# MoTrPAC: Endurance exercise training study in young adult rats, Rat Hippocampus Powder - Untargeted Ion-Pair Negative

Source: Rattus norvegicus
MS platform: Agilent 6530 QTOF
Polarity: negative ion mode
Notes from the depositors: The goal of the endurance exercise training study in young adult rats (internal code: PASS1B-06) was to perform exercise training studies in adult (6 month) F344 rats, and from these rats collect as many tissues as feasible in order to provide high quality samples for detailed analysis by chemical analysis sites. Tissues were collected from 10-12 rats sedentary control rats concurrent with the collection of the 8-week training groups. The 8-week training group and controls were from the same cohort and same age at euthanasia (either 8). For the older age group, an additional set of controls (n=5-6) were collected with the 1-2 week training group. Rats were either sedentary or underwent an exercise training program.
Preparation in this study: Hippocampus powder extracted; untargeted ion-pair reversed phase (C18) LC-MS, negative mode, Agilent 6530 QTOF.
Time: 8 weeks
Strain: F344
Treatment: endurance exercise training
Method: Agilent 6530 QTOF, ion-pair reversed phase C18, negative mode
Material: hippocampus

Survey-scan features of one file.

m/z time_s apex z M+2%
946.002 67 2.2e3 - -
1067.930 67 2.0e3 - -
1125.988 67 1.9e3 - -
1197.940 68 4.0e3 - -
1083.423 68 3.3e3 - -
799.030 68 2.6e3 - -
1191.897 68 2.2e3 - -
1083.930 68 2.1e3 - -
242.080 73 4.1e3 - -
361.139 74 5.0e3 - -
410.128 74 4.7e3 1 -
792.245 74 3.8e3 - -
316.117 74 3.7e3 - -
286.978 74 3.3e3 - -
278.982 74 3.2e3 - -
544.081 74 3.2e3 - -
271.004 74 2.7e3 - -
459.141 75 3.9e3 - -
537.006 75 1.7e3 - -
466.124 77 4.3e3 1 -
977.264 77 3.9e3 - -
727.230 77 2.6e3 - -
394.106 77 2.3e3 - -
993.305 77 1.5e3 - -
831.256 77 1.3e3 - -
601.203 78 4.7e3 - -
900.319 78 4.7e3 - -
364.092 78 4.1e3 - -
664.211 78 1.1e3 - -
1073.393 79 3.2e3 - -
407.201 79 2.9e3 - -
669.341 79 2.0e3 - -
476.187 79 1.1e3 - -
276.131 80 3.0e3 - -
1079.449 80 2.7e3 1 -
277.060 80 1.8e3 - -
670.266 80 1.5e3 - -
686.236 80 1.3e3 - -
726.386 81 4.8e3 - -
464.248 81 4.8e3 - -
589.262 81 4.5e3 - -
1045.011 81 3.9e3 1 -
692.292 81 2.6e3 - -
634.233 81 2.1e3 - -
430.151 81 1.9e3 - -
539.199 81 1.3e3 - -
283.114 82 4.7e3 - -
796.284 82 2.9e3 - -
169.063 82 2.2e3 - -
313.128 83 5.1e3 - -
196.030 83 2.2e3 - -
867.253 84 2.5e3 - -
455.087 84 2.4e3 - -
617.149 84 2.4e3 - -
437.075 84 1.8e3 - -
397.116 84 1.6e3 - -
506.144 85 5.3e3 - -
1018.224 85 4.3e3 - -
242.080 85 4.2e3 - -
971.248 85 3.9e3 - -
422.051 85 3.6e3 - -
899.189 85 3.0e3 - -
830.229 85 3.0e3 - -
694.139 85 3.0e3 - -
835.158 85 2.7e3 - -
566.164 85 2.2e3 - -
941.234 85 1.9e3 - -
890.246 85 1.9e3 - -
1061.272 85 1.8e3 - -
210.089 85 1.5e3 - -
425.146 85 1.4e3 - -
1191.325 85 1.4e3 - -
633.122 85 1.3e3 - -
1013.293 85 1.1e3 - -
746.135 86 5.3e3 - -
1112.265 86 3.0e3 1 -
1159.241 86 2.8e3 - -
1040.205 86 2.7e3 - -
563.070 86 2.5e3 - -
1181.221 86 2.3e3 1 -
915.157 86 1.7e3 - -
987.128 86 1.6e3 - -
1014.134 86 1.5e3 - -
857.140 86 1.4e3 - -
998.158 86 1.4e3 - -
1056.174 86 1.4e3 - -
1197.193 86 1.3e3 - -
611.144 86 1.3e3 - -
784.088 87 3.7e3 1 -
1066.125 87 3.2e3 1 -
318.987 87 3.1e3 - -
116.073 87 1.7e3 - -
669.144 87 1.5e3 - -
1050.154 88 4.9e3 - -
1092.202 88 3.9e3 - -
951.184 88 3.6e3 1 -
931.118 88 2.4e3 - -
967.153 88 2.4e3 1 -
486.079 88 1.9e3 - -
174.041 88 1.8e3 - -
1110.088 88 1.7e3 - -
779.995 88 1.5e3 - -
1094.119 88 1.3e3 - -
1098.225 88 1.3e3 - -
685.114 88 1.3e3 - -
346.055 88 1.2e3 - -
810.164 89 3.4e3 1 -
947.088 89 2.7e3 1 -
1108.172 89 2.3e3 1 -
1130.154 89 1.8e3 1 -
973.165 89 1.5e3 - -
628.099 89 1.3e3 - -
665.052 89 1.3e3 - -
1148.129 89 1.1e3 - -
1150.213 89 1.1e3 - -
1126.057 89 1.1e3 - -
314.029 90 2.9e3 - -
1072.136 90 2.6e3 1 -
806.070 90 2.0e3 - -
989.135 90 1.9e3 1 -
649.081 90 1.6e3 - -
802.059 90 1.4e3 - -
953.103 90 1.3e3 - -
1104.075 90 1.2e3 1 98
832.147 90 1.2e3 - -
279.073 90 1.1e3 - -
1114.183 91 2.2e3 1 -
790.099 91 2.0e3 - -
826.135 91 1.9e3 - -
173.010 91 1.7e3 - -
1134.248 91 1.5e3 - -
910.138 92 1.2e3 - -
969.070 92 1.1e3 - -
627.098 93 5.0e3 - -
1051.157 93 1.6e3 1 -
237.989 93 1.2e3 - -
925.106 94 3.3e3 - -
643.070 94 2.9e3 - -
1088.107 94 2.8e3 - -
502.051 94 1.5e3 - -
943.074 94 1.5e3 - -
59.015 94 1.4e3 - -
769.119 94 1.4e3 - -
1030.175 94 1.1e3 - -
963.058 95 1.2e3 - -
477.971 95 1.2e3 - -
986.126 96 5.1e3 - -
585.051 96 4.9e3 - -
1149.126 96 4.6e3 1 15
726.070 96 4.3e3 1 -
1191.174 96 4.1e3 1 -
601.022 96 3.8e3 - -
1187.079 96 3.4e3 1 -
1127.145 96 2.9e3 - -
1171.108 96 2.6e3 1 -
889.071 96 2.2e3 - -
781.991 96 1.6e3 - -
1170.187 96 1.5e3 - -
1084.094 96 1.4e3 - -
640.971 96 1.4e3 - -
965.060 96 1.3e3 - -
1144.026 96 1.1e3 - -
867.089 97 4.6e3 - -
1008.108 97 4.5e3 1 -
883.058 97 3.3e3 1 19
1030.088 97 2.9e3 - -
905.041 97 2.7e3 1 -
1165.094 97 2.7e3 1 -
846.109 97 1.9e3 1 -
618.989 97 1.5e3 - -
960.963 97 1.3e3 - -
400.985 97 1.2e3 - -
460.004 98 4.3e3 - -
1046.059 98 3.5e3 1 22
623.004 98 3.4e3 - -
1024.077 98 3.4e3 - -
239.937 98 3.3e3 - -
764.023 98 3.3e3 1 -
1155.975 98 3.2e3 - -
742.040 98 3.1e3 - -
805.985 98 2.4e3 - -
607.032 98 2.1e3 - -
1079.942 98 2.0e3 - -
921.012 98 1.8e3 - -
1068.042 98 1.8e3 - -
1042.044 98 1.7e3 - -
1035.937 98 1.6e3 - -
1157.977 98 1.6e3 - -
923.009 98 1.4e3 - -
1079.984 98 1.3e3 - -
748.052 99 3.3e3 - -
466.014 99 2.7e3 - -
1090.024 99 1.7e3 - -
1052.066 99 1.4e3 - -
911.053 99 1.3e3 - -
944.993 99 1.2e3 - -
770.034 99 1.2e3 - -
1132.069 99 1.1e3 1 -
383.097 100 4.3e3 - -
927.021 100 2.5e3 - -
